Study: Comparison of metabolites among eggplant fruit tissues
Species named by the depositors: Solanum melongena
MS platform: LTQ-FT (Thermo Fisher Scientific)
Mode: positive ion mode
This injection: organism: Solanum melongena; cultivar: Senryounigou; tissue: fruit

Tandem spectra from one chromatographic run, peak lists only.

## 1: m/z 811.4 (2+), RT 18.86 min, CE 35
VS, above 50% of base peak: 680.1 / 736.6
S, 20-50%: 737.6 / 1164.6
M, 5-20%: 666.1 / 681.0 / 722.6 / 727.8 / 787.8 / 788.6 / 793.4 / 994.4 / 1065.5 / 1165.7 / 1221.7 / 1222.6
W, below 5%: 667.0 / 1066.5

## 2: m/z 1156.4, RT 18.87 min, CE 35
VS, above 50% of base peak: 1137.2
S, 20-50%: 1138.3
M, 5-20%: 683.2 / 684.2 / 1139.3
W, below 5%: 521.2 / 701.3 / 863.2 / 975.1 / 976.2 / 977.2

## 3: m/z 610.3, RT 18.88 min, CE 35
VS, above 50% of base peak: 397.3 / 448.2
S, 20-50%: 398.3 / 449.2 / 577.3
M, 5-20%: 195.1 / 236.2 / 365.3 / 366.4 / 368.2 / 396.4 / 436.3 / 578.3
W, below 5%: 380.4 / 395.3 / 399.4 / 450.3 / 592.2

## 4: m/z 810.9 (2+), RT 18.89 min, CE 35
VS, above 50% of base peak: 680.1 / 736.6
M, 5-20%: 666.1 / 681.0 / 722.6 / 727.8 / 737.5 / 788.1 / 789.0 / 793.3 / 1065.5 / 1164.6 / 1165.7 / 1221.7 / 1222.6
W, below 5%: 723.6 / 738.1 / 1066.5

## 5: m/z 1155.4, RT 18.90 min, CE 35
VS, above 50% of base peak: 1137.2
S, 20-50%: 683.2
M, 5-20%: 521.3 / 684.3 / 975.2 / 976.4 / 1138.3
W, below 5%: 503.4 / 522.3 / 701.2 / 955.4 / 1119.6

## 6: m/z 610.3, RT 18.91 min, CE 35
VS, above 50% of base peak: 397.3 / 448.3
S, 20-50%: 398.3 / 449.3 / 577.3
M, 5-20%: 195.2 / 236.2 / 365.2 / 366.3 / 368.3 / 396.7 / 436.3 / 578.3
W, below 5%: 174.2 / 395.5 / 450.3 / 592.3 / 593.1

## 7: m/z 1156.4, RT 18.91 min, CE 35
VS, above 50% of base peak: 1137.2
S, 20-50%: 1138.3
M, 5-20%: 683.2 / 684.1 / 975.4 / 976.3 / 1139.3
W, below 5%: 521.3 / 685.2 / 701.1 / 977.1

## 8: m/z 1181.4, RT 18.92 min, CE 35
VS, above 50% of base peak: 889.3
S, 20-50%: 727.1 / 819.3 / 890.3 / 981.2 / 982.3
M, 5-20%: 477.3 / 631.1 / 657.3 / 675.3 / 728.2 / 769.4 / 811.1 / 820.2 / 837.3 / 1000.2 / 1099.2
W, below 5%: 999.1

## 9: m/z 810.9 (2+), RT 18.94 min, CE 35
VS, above 50% of base peak: 680.1 / 736.3 / 737.1
S, 20-50%: 666.0 / 681.0 / 722.6 / 788.2 / 1164.6 / 1221.6
M, 5-20%: 667.2 / 727.7 / 728.5 / 738.1 / 793.1 / 1065.7 / 1066.6 / 1165.6 / 1222.6

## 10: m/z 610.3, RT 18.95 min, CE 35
VS, above 50% of base peak: 397.3 / 448.3
S, 20-50%: 398.3 / 449.3 / 577.3
M, 5-20%: 195.2 / 236.2 / 365.4 / 366.3 / 368.3 / 396.6 / 436.2 / 578.5
W, below 5%: 369.2 / 395.3 / 437.3 / 450.3 / 592.4

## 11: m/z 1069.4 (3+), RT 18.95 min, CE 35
VS, above 50% of base peak: 1005.4 / 1011.0 / 1040.6 / 1042.5 / 1045.8 / 1046.5 / 1048.0 / 1048.8 / 1502.6
S, 20-50%: 1025.3 / 1028.7 / 1033.9 / 1039.7 / 1480.1 / 1484.5 / 1493.4 / 1494.5 / 1521.9

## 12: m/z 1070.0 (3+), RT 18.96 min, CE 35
VS, above 50% of base peak: 1040.6 / 1046.0 / 1047.1 / 1493.4 / 1502.2
S, 20-50%: 1006.1 / 1011.6 / 1033.7 / 1034.6 / 1039.7 / 1044.6 / 1048.4 / 1049.6 / 1051.6 / 1052.4 / 1485.7 / 1494.2 / 1504.0
